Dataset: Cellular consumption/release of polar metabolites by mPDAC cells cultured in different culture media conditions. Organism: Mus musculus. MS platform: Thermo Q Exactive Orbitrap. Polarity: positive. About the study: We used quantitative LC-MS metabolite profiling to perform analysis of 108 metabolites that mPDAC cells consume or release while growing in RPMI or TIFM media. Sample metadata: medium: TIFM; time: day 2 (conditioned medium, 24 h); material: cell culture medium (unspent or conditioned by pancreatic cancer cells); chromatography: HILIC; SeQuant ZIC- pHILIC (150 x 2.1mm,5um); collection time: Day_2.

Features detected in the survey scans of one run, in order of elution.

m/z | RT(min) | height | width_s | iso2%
424.002 | 12.68 | 5.2e4 | 10 | -
711.127 | 12.68 | 4.6e4 | 13 | -
142.939 | 12.70 | 2.0e5 | 16 | -
183.966 | 12.70 | 1.8e5 | 12 | -
262.889 | 12.70 | 1.3e5 | 11 | -
257.933 | 12.70 | 1.0e5 | 11 | -
268.015 | 12.70 | 4.2e4 | 16 | -
186.113 | 12.70 | 4.0e4 | 95 | -
246.134 | 12.70 | 3.8e4 | 46 | -
137.984 | 12.72 | 8.1e4 | 10 | -
252.978 | 12.72 | 6.5e4 | 10 | -
262.051 | 12.72 | 3.8e4 | 13 | -
198.190 | 12.74 | 5.7e5 | 20 | -
356.948 | 12.74 | 5.3e4 | 14 | -
212.109 | 12.74 | 5.2e4 | 7 | -
375.980 | 12.74 | 4.8e4 | 11 | -
202.108 | 12.74 | 4.2e4 | 30 | -
454.915 | 12.74 | 4.0e4 | 10 | -
189.160 | 12.76 | 2.7e5 | 23 | -
212.085 | 12.76 | 1.3e5 | 50 | -
353.998 | 12.76 | 6.5e4 | 10 | -
166.050 | 12.76 | 3.9e4 | 11 | -
334.966 | 12.78 | 1.5e5 | 13 | -
296.098 | 12.78 | 6.2e4 | 7 | -
221.037 | 12.80 | 3.3e5 | 10 | -
407.044 | 12.80 | 1.6e5 | 8 | -
193.035 | 12.80 | 1.4e5 | 10 | -
129.019 | 12.80 | 8.1e4 | 11 | -
147.029 | 12.80 | 6.7e4 | 8 | -
396.968 | 12.80 | 3.9e4 | 10 | -
175.024 | 12.80 | 3.8e4 | 5 | -
297.057 | 12.82 | 5.4e5 | 15 | 15
230.991 | 12.82 | 3.2e5 | 11 | -
180.045 | 12.82 | 8.2e4 | 150 | -
216.082 | 12.82 | 6.3e4 | 11 | -
275.104 | 12.82 | 4.5e4 | 8 | -
407.031 | 12.84 | 1.0e5 | 10 | -
250.052 | 12.84 | 7.0e4 | 8 | -
253.047 | 12.84 | 5.5e4 | 11 | -
227.139 | 12.84 | 3.9e4 | 46 | -
234.078 | 12.86 | 9.8e5 | 11 | 4
236.056 | 12.86 | 1.3e5 | 9 | -
145.098 | 12.86 | 1.2e5 | 144 | -
315.159 | 12.86 | 1.1e5 | 13 | -
230.140 | 12.86 | 9.5e4 | 198 | -
147.081 | 12.86 | 5.3e4 | 8 | -
274.042 | 12.86 | 4.1e4 | 12 | -
426.105 | 12.86 | 3.9e4 | 8 | -
236.999 | 12.88 | 5.7e5 | 17 | -
212.106 | 12.88 | 1.3e5 | 30 | -
138.059 | 12.88 | 1.3e5 | 29 | -
429.026 | 12.88 | 8.7e4 | 9 | -
278.013 | 12.88 | 7.9e4 | 14 | -
190.050 | 12.88 | 7.3e4 | 18 | -
429.013 | 12.88 | 6.2e4 | 12 | -
313.035 | 12.88 | 5.6e4 | 7 | -
216.124 | 12.88 | 5.0e4 | 17 | -
154.087 | 12.88 | 4.6e4 | 34 | -
174.128 | 12.88 | 4.2e4 | 13 | -
354.008 | 12.88 | 4.1e4 | 13 | -
97.992 | 12.88 | 4.1e4 | 60 | -
319.040 | 12.88 | 3.9e4 | 14 | -
133.091 | 12.90 | 4.6e5 | 11 | -
256.031 | 12.90 | 1.3e5 | 18 | -
306.182 | 12.90 | 8.9e4 | 30 | -
336.327 | 12.90 | 8.7e4 | 38 | -
166.065 | 12.90 | 7.2e4 | 41 | -
200.129 | 12.90 | 6.4e4 | 44 | -
182.118 | 12.90 | 5.9e4 | 43 | -
335.036 | 12.90 | 4.9e4 | 8 | -
171.138 | 12.90 | 4.2e4 | 12 | -
299.995 | 12.90 | 4.0e4 | 14 | -
114.092 | 12.90 | 4.0e4 | 102 | -
181.134 | 12.90 | 3.9e4 | 14 | -
142.098 | 12.90 | 3.9e4 | 10 | -
138.120 | 12.92 | 1.7e5 | 23 | -
212.087 | 12.92 | 1.1e5 | 42 | -
258.981 | 12.92 | 9.3e4 | 19 | -
213.160 | 12.92 | 8.9e4 | 63 | -
133.138 | 12.92 | 8.6e4 | 19 | -
347.094 | 12.92 | 7.4e4 | 8 | -
278.025 | 12.92 | 5.9e4 | 27 | -
213.124 | 12.92 | 5.8e4 | 42 | -
226.108 | 12.92 | 5.7e4 | 30 | -
138.092 | 12.92 | 5.1e4 | 20 | -
344.229 | 12.92 | 4.8e4 | 11 | -
284.198 | 12.92 | 4.6e4 | 129 | -
218.139 | 12.92 | 4.0e4 | 14 | -
253.192 | 12.92 | 3.9e4 | 47 | -
133.089 | 12.94 | 2.2e5 | 15 | -
133.108 | 12.94 | 1.3e5 | 19 | -
130.108 | 12.94 | 1.1e5 | 46 | -
195.088 | 12.94 | 9.9e4 | 41 | -
198.113 | 12.94 | 8.5e4 | 111 | -
213.094 | 12.94 | 8.2e4 | 33 | -
252.145 | 12.94 | 7.7e4 | 7 | -
170.129 | 12.94 | 6.5e4 | 22 | -
159.557 | 12.94 | 6.0e4 | 24 | -
136.105 | 12.94 | 5.8e4 | 8 | -
141.066 | 12.94 | 5.5e4 | 35 | -
196.081 | 12.94 | 5.4e4 | 19 | -
250.889 | 12.94 | 4.9e4 | 26 | -
100.087 | 12.94 | 4.8e4 | 54 | -
246.207 | 12.94 | 4.3e4 | 89 | -
168.069 | 12.94 | 4.2e4 | 23 | -
215.103 | 12.94 | 3.9e4 | 24 | -
311.233 | 12.94 | 3.9e4 | 19 | -
329.139 | 12.94 | 3.8e4 | 13 | -
133.092 | 12.96 | 8.2e5 | 12 | -
133.104 | 12.96 | 3.6e5 | 19 | -
424.007 | 12.96 | 1.6e5 | 8 | -
140.119 | 12.96 | 1.3e5 | 21 | -
133.117 | 12.96 | 1.1e5 | 11 | -
161.097 | 12.96 | 1.1e5 | 41 | -
201.160 | 12.96 | 8.9e4 | 64 | -
116.075 | 12.96 | 8.5e4 | 18 | -
271.361 | 12.96 | 7.2e4 | 7 | -
553.804 | 12.96 | 7.1e4 | 10 | -
131.163 | 12.96 | 6.6e4 | 38 | -
211.093 | 12.96 | 6.6e4 | 12 | -
168.077 | 12.96 | 6.3e4 | 37 | -
350.415 | 12.96 | 5.7e4 | 29 | -
175.054 | 12.96 | 5.6e4 | 20 | -
526.433 | 12.96 | 5.5e4 | 26 | -
86.097 | 12.96 | 5.4e4 | 35 | -
294.444 | 12.96 | 5.4e4 | 11 | -
146.713 | 12.96 | 5.3e4 | 8 | -
117.451 | 12.96 | 4.1e4 | 13 | -
437.021 | 12.96 | 4.0e4 | 11 | -
70.065 | 12.98 | 9.0e5 | 12 | -
120.104 | 12.98 | 7.5e5 | 11 | -
74.079 | 12.98 | 1.8e5 | 9 | -
159.500 | 12.98 | 1.2e5 | 17 | -
160.097 | 12.98 | 1.1e5 | 84 | -
229.200 | 12.98 | 9.8e4 | 78 | -
252.973 | 12.98 | 7.2e4 | 14 | -
74.024 | 12.98 | 6.5e4 | 18 | -
347.107 | 12.98 | 6.1e4 | 8 | -
662.515 | 12.98 | 6.1e4 | 16 | -
865.326 | 12.98 | 6.0e4 | 35 | -
246.171 | 12.98 | 5.6e4 | 24 | -
254.176 | 12.98 | 5.1e4 | 30 | -
384.585 | 12.98 | 5.1e4 | 26 | -
201.113 | 12.98 | 5.0e4 | 32 | -
320.608 | 12.98 | 4.9e4 | 6 | -
188.958 | 12.98 | 4.5e4 | 96 | -
108.151 | 12.98 | 4.2e4 | 15 | -
184.731 | 12.98 | 4.1e4 | 35 | -
94.785 | 12.98 | 4.1e4 | 19 | -
99.431 | 12.98 | 4.1e4 | 14 | -
98.827 | 12.98 | 4.0e4 | 11 | -
205.904 | 12.98 | 3.8e4 | 11 | -
135.085 | 13.00 | 9.3e5 | 14 | -
344.186 | 13.00 | 2.3e5 | 13 | -
391.071 | 13.00 | 8.0e4 | 14 | -
224.129 | 13.00 | 7.1e4 | 43 | -
158.118 | 13.00 | 6.9e4 | 14 | -
234.186 | 13.00 | 6.9e4 | 43 | -
335.008 | 13.00 | 6.1e4 | 7 | -
216.327 | 13.00 | 5.4e4 | 24 | -
301.951 | 13.00 | 5.4e4 | 14 | -
128.709 | 13.00 | 4.7e4 | 20 | -
245.196 | 13.00 | 4.6e4 | 23 | -
168.776 | 13.00 | 4.5e4 | 32 | -
185.077 | 13.00 | 4.4e4 | 12 | -
109.809 | 13.00 | 4.3e4 | 17 | -
202.108 | 13.00 | 4.3e4 | 16 | -
252.160 | 13.00 | 4.3e4 | 11 | -
197.556 | 13.00 | 4.1e4 | 36 | -
192.273 | 13.00 | 4.1e4 | 32 | -
250.192 | 13.00 | 4.1e4 | 12 | -
130.864 | 13.00 | 4.1e4 | 19 | -
506.436 | 13.00 | 4.0e4 | 26 | -
152.945 | 13.00 | 4.0e4 | 9 | -
165.626 | 13.00 | 3.9e4 | 13 | -
210.090 | 13.02 | 6.4e5 | 17 | -
265.188 | 13.02 | 3.9e5 | 10 | -
270.204 | 13.02 | 1.5e5 | 8 | -
211.075 | 13.02 | 1.4e5 | 24 | -
135.587 | 13.02 | 1.2e5 | 10 | -
220.134 | 13.02 | 1.2e5 | 87 | -
217.054 | 13.02 | 1.1e5 | 20 | -
177.087 | 13.02 | 9.2e4 | 12 | -
201.087 | 13.02 | 8.3e4 | 26 | -
246.157 | 13.02 | 6.7e4 | 12 | -
215.095 | 13.02 | 6.7e4 | 41 | -
136.062 | 13.02 | 6.5e4 | 17 | -
199.108 | 13.02 | 6.3e4 | 44 | -
309.152 | 13.02 | 6.1e4 | 11 | -
257.223 | 13.02 | 5.5e4 | 53 | -
349.202 | 13.02 | 5.5e4 | 13 | -
469.814 | 13.02 | 5.4e4 | 11 | -
294.448 | 13.02 | 5.1e4 | 35 | -
318.301 | 13.02 | 5.0e4 | 54 | -
274.202 | 13.02 | 5.0e4 | 30 | -
149.337 | 13.02 | 4.7e4 | 17 | -
159.442 | 13.02 | 4.6e4 | 11 | -
92.482 | 13.02 | 4.5e4 | 32 | -
310.202 | 13.02 | 4.5e4 | 14 | -
89.217 | 13.02 | 4.3e4 | 12 | -
253.057 | 13.02 | 4.2e4 | 10 | -
211.764 | 13.02 | 4.0e4 | 14 | -
177.062 | 13.04 | 4.3e5 | 16 | -
139.111 | 13.04 | 1.6e5 | 20 | -
188.445 | 13.04 | 7.7e4 | 11 | -
753.781 | 13.04 | 7.2e4 | 18 | -
245.150 | 13.04 | 7.2e4 | 21 | -
259.191 | 13.04 | 7.1e4 | 42 | -
136.049 | 13.04 | 6.3e4 | 37 | -
416.216 | 13.04 | 6.0e4 | 16 | -
300.202 | 13.04 | 5.8e4 | 35 | -
586.858 | 13.04 | 5.2e4 | 25 | -
256.782 | 13.04 | 4.8e4 | 25 | -
264.964 | 13.04 | 4.2e4 | 21 | -
128.350 | 13.04 | 4.2e4 | 15 | -
103.087 | 13.04 | 4.1e4 | 12 | -
209.154 | 13.04 | 4.1e4 | 14 | -
168.102 | 13.04 | 3.9e4 | 18 | -
137.111 | 13.06 | 7.1e5 | 22 | -
133.112 | 13.06 | 3.6e5 | 11 | -
133.082 | 13.06 | 3.4e5 | 11 | -
133.075 | 13.06 | 1.4e5 | 11 | -
133.057 | 13.06 | 9.2e4 | 20 | -
331.134 | 13.06 | 8.5e4 | 13 | -
133.129 | 13.06 | 6.1e4 | 16 | -
139.121 | 13.06 | 5.8e4 | 13 | -
340.349 | 13.06 | 5.4e4 | 15 | -
151.016 | 13.06 | 5.3e4 | 17 | -
119.329 | 13.06 | 4.9e4 | 17 | -
258.182 | 13.06 | 4.6e4 | 23 | -
116.084 | 13.06 | 4.1e4 | 19 | -
232.649 | 13.06 | 4.0e4 | 23 | -
278.249 | 13.06 | 4.0e4 | 28 | -
388.255 | 13.06 | 3.9e4 | 25 | -
120.104 | 13.08 | 6.4e5 | 11 | -
133.102 | 13.08 | 3.9e5 | 25 | -
155.079 | 13.08 | 2.5e5 | 18 | -
637.987 | 13.08 | 9.5e4 | 10 | -
174.149 | 13.08 | 8.8e4 | 96 | -
133.119 | 13.08 | 8.5e4 | 11 | -
182.078 | 13.08 | 8.1e4 | 14 | -
297.021 | 13.08 | 7.5e4 | 11 | -
160.181 | 13.08 | 7.3e4 | 12 | -
455.001 | 13.08 | 6.7e4 | 11 | -
228.233 | 13.08 | 6.4e4 | 14 | -
159.438 | 13.08 | 5.7e4 | 25 | -
177.128 | 13.08 | 5.5e4 | 23 | -
71.069 | 13.08 | 4.5e4 | 14 | -
136.076 | 13.08 | 4.2e4 | 12 | -
144.157 | 13.08 | 4.1e4 | 20 | -
236.129 | 13.08 | 4.0e4 | 26 | -
133.115 | 13.10 | 1.8e5 | 6 | -
138.110 | 13.10 | 1.6e5 | 17 | -
275.039 | 13.10 | 8.1e4 | 14 | -
212.129 | 13.10 | 7.8e4 | 58 | -
238.200 | 13.10 | 7.3e4 | 29 | -
395.815 | 13.10 | 4.6e4 | 21 | -
183.078 | 13.10 | 4.3e4 | 33 | -
226.108 | 13.10 | 4.3e4 | 25 | -
94.053 | 13.10 | 3.9e4 | 18 | -
662.500 | 13.12 | 6.3e4 | 19 | -
344.229 | 13.12 | 6.0e4 | 8 | -
256.176 | 13.12 | 4.6e4 | 31 | -
160.076 | 13.12 | 3.9e4 | 10 | -
133.121 | 13.14 | 1.0e5 | 18 | -
297.218 | 13.14 | 6.4e4 | 35 | -
184.109 | 13.14 | 4.9e4 | 66 | -
469.809 | 13.14 | 4.4e4 | 17 | -
189.098 | 13.14 | 3.9e4 | 6 | -
141.103 | 13.14 | 3.8e4 | 14 | -
204.124 | 13.16 | 2.1e5 | 171 | -
298.220 | 13.16 | 1.7e5 | 22 | -
159.497 | 13.16 | 1.1e5 | 20 | -
240.171 | 13.16 | 7.4e4 | 27 | -
163.116 | 13.16 | 4.8e4 | 24 | -
198.149 | 13.16 | 4.6e4 | 12 | -
253.192 | 13.16 | 4.2e4 | 18 | -
97.076 | 13.18 | 4.9e4 | 19 | -
138.067 | 13.18 | 4.9e4 | 20 | -
154.087 | 13.18 | 4.6e4 | 23 | -
350.419 | 13.18 | 4.5e4 | 11 | -
189.135 | 13.20 | 2.0e5 | 18 | -
226.181 | 13.20 | 1.1e5 | 65 | -
172.153 | 13.20 | 6.5e4 | 74 | -
158.101 | 13.20 | 4.9e4 | 38 | -
234.134 | 13.20 | 4.9e4 | 13 | -
70.065 | 13.22 | 4.3e5 | 11 | -
438.150 | 13.22 | 2.0e5 | 11 | -
246.243 | 13.22 | 9.6e4 | 154 | -
242.159 | 13.22 | 6.4e4 | 107 | -
256.176 | 13.22 | 4.3e4 | 35 | -
187.145 | 13.22 | 3.9e4 | 29 | -
229.132 | 13.24 | 9.0e4 | 14 | -
145.986 | 13.24 | 5.3e4 | 17 | -
261.953 | 13.24 | 3.9e4 | 12 | -
394.353 | 13.24 | 3.8e4 | 64 | -
159.501 | 13.26 | 6.6e4 | 46 | -
144.604 | 13.26 | 5.4e4 | 17 | -
189.149 | 13.26 | 4.3e4 | 53 | -
137.984 | 13.26 | 4.0e4 | 51 | -
161.096 | 13.28 | 1.0e5 | 5 | -
220.926 | 13.28 | 7.6e4 | 52 | -
135.104 | 13.28 | 6.7e4 | 10 | -
144.102 | 13.30 | 4.9e5 | 19 | -
133.061 | 13.30 | 5.4e4 | 57 | -
188.445 | 13.30 | 4.1e4 | 18 | -
402.877 | 13.30 | 3.8e4 | 18 | -
424.000 | 13.32 | 6.8e4 | 11 | -
171.138 | 13.32 | 3.8e4 | 36 | -
196.159 | 13.34 | 2.3e5 | 22 | -
142.948 | 13.34 | 1.2e5 | 65 | -
153.108 | 13.34 | 1.0e5 | 8 | -
159.113 | 13.34 | 5.8e4 | 123 | -
482.167 | 13.34 | 4.6e4 | 8 | -
190.958 | 13.34 | 4.4e4 | 51 | -
115.064 | 13.34 | 3.8e4 | 18 | -
162.097 | 13.36 | 5.3e5 | 99 | -
164.113 | 13.36 | 5.5e4 | 18 | -
163.076 | 13.36 | 4.1e4 | 19 | -
168.152 | 13.38 | 1.5e5 | 17 | -
164.930 | 13.38 | 1.3e5 | 53 | -
137.071 | 13.44 | 5.8e4 | 15 | -
161.129 | 13.46 | 8.6e4 | 16 | -
159.077 | 13.46 | 4.2e4 | 79 | -
262.125 | 13.48 | 5.7e4 | 41 | -
109.060 | 13.48 | 3.8e4 | 28 | -
320.214 | 13.50 | 1.3e5 | 51 | -
138.059 | 13.50 | 7.1e4 | 32 | -
203.956 | 13.50 | 4.4e4 | 23 | -
104.074 | 13.52 | 4.4e4 | 38 | -
104.067 | 13.54 | 6.1e4 | 28 | -
144.928 | 13.54 | 5.6e4 | 64 | -
74.097 | 13.56 | 3.1e5 | 61 | -
180.087 | 13.56 | 5.4e4 | 64 | -
159.499 | 13.56 | 4.4e4 | 11 | -
83.061 | 13.58 | 8.4e5 | 59 | -
183.975 | 13.58 | 5.1e4 | 71 | -
136.043 | 13.62 | 6.9e4 | 58 | -
277.096 | 13.65 | 4.1e4 | 38 | -
680.480 | 13.65 | 3.8e4 | 69 | -
105.043 | 13.67 | 8.3e5 | 81 | -
176.092 | 13.69 | 6.4e4 | 48 | -
104.067 | 13.71 | 5.5e4 | 39 | -
261.122 | 13.73 | 4.3e5 | 45 | -
424.005 | 13.73 | 5.6e4 | 6 | -
308.092 | 13.75 | 4.1e4 | 15 | -
137.071 | 13.77 | 3.0e5 | 17 | -
342.203 | 13.77 | 4.5e4 | 47 | -
130.087 | 13.79 | 4.6e5 | 5 | -
106.046 | 13.79 | 4.2e4 | 46 | -
302.148 | 13.81 | 9.0e4 | 42 | -
335.158 | 13.81 | 4.7e4 | 68 | -
104.075 | 13.89 | 5.7e4 | 65 | -
79.990 | 13.95 | 6.3e4 | 7 | -
214.181 | 13.95 | 3.9e4 | 36 | -
147.106 | 13.97 | 1.7e5 | 21 | -
273.961 | 13.97 | 5.4e4 | 53 | -
155.082 | 13.97 | 4.7e4 | 22 | -
250.192 | 13.97 | 4.0e4 | 68 | -
162.076 | 13.99 | 5.6e4 | 52 | -
130.099 | 13.99 | 3.9e4 | 19 | -
159.504 | 14.01 | 7.4e4 | 7 | -
193.095 | 14.01 | 4.0e4 | 53 | -
149.117 | 14.03 | 1.4e5 | 19 | -
132.091 | 14.03 | 6.8e4 | 22 | -
638.017 | 14.03 | 6.5e4 | 18 | -
250.052 | 14.03 | 5.7e4 | 14 | -
359.165 | 14.03 | 5.3e4 | 13 | -
225.091 | 14.03 | 5.3e4 | 19 | -
138.092 | 14.03 | 5.1e4 | 41 | -
469.016 | 14.03 | 4.9e4 | 16 | -
152.130 | 14.05 | 3.1e5 | 17 | -
147.107 | 14.05 | 2.8e5 | 19 | -
212.087 | 14.05 | 9.7e4 | 23 | -
147.095 | 14.05 | 7.3e4 | 16 | -
638.024 | 14.05 | 7.1e4 | 23 | -
363.047 | 14.05 | 6.5e4 | 18 | -
168.069 | 14.05 | 5.5e4 | 25 | -
130.071 | 14.05 | 3.9e4 | 13 | -
401.249 | 14.05 | 3.8e4 | 21 | -
662.499 | 14.05 | 3.8e4 | 16 | -
191.077 | 14.07 | 3.8e5 | 19 | -
231.070 | 14.07 | 1.4e5 | 17 | -
159.506 | 14.07 | 8.7e4 | 21 | -
89.098 | 14.07 | 6.7e4 | 10 | -
191.103 | 14.07 | 6.5e4 | 17 | -
154.130 | 14.07 | 5.4e4 | 19 | -
209.075 | 14.07 | 5.1e4 | 18 | -
250.179 | 14.07 | 4.1e4 | 71 | -
401.888 | 14.07 | 3.9e4 | 33 | -
167.716 | 14.07 | 3.8e4 | 17 | -
234.078 | 14.09 | 5.7e5 | 25 | 6
358.201 | 14.09 | 5.0e5 | 13 | -
169.095 | 14.09 | 2.2e5 | 17 | -
177.128 | 14.09 | 4.5e4 | 33 | -
251.136 | 14.09 | 4.3e4 | 14 | -
119.082 | 14.09 | 4.3e4 | 23 | -
212.082 | 14.09 | 4.0e4 | 7 | -
215.103 | 14.09 | 3.9e4 | 25 | -
129.103 | 14.11 | 8.3e5 | 21 | -
